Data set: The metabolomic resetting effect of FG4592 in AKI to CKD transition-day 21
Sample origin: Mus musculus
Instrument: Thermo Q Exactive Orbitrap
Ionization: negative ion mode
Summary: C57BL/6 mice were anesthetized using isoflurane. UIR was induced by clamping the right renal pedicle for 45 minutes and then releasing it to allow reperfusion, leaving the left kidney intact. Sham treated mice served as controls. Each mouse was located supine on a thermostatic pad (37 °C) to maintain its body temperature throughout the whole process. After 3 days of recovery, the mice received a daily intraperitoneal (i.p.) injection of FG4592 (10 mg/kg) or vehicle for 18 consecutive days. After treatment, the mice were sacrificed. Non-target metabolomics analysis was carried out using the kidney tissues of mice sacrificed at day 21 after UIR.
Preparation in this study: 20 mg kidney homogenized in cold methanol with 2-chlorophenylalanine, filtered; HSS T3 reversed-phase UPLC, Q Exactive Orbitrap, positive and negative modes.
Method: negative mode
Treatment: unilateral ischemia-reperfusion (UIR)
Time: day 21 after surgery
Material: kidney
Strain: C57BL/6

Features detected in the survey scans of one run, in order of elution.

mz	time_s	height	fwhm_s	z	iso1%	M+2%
282.907	92	5.9e5	6	-	-	-
212.920	92	5.4e5	6	-	-	-
434.856	92	5.3e5	6	-	-	-
296.883	92	5.0e5	6	-	-	-
304.927	92	4.9e5	8	-	-	-
388.889	92	4.3e5	7	-	-	-
220.965	92	4.0e5	8	-	-	-
320.901	92	3.8e5	7	-	-	-
448.832	92	3.4e5	6	-	-	-
366.868	92	3.2e5	6	-	-	-
456.877	92	3.2e5	7	-	-	-
690.772	92	1.9e5	6	-	-	-
472.850	92	1.8e5	6	-	-	-
622.785	92	1.7e5	6	-	-	-
338.867	92	1.7e5	7	-	-	-
255.072	92	1.1e5	6	-	-	-
325.054	93	5.5e5	6	-	-	-
337.095	93	5.2e5	7	-	-	-
393.041	93	5.2e5	4	-	-	-
256.991	93	3.5e5	4	-	-	-
236.939	93	3.4e5	7	-	-	-
409.015	93	2.6e5	6	-	-	-
152.977	93	1.5e5	9	-	-	-
341.028	93	1.5e5	6	-	-	-
224.077	93	1.2e5	6	-	-	-
236.078	95	7.9e5	6	-	-	-
238.024	95	4.9e5	4	-	-	-
204.087	95	2.4e5	7	-	-	-
209.054	95	2.3e5	6	-	-	-
158.045	95	1.3e5	6	-	-	-
321.131	95	9.6e4	7	-	-	-
166.017	96	5.7e5	4	-	-	-
132.065	96	5.3e5	6	-	-	-
268.104	96	4.0e5	9	-	-	-
264.109	96	3.6e5	7	-	-	-
188.103	96	3.2e5	4	-	-	-
217.083	96	2.7e5	4	-	-	-
334.126	96	2.7e5	4	-	-	-
155.058	96	2.6e5	6	-	-	-
202.108	96	2.6e5	6	-	-	-
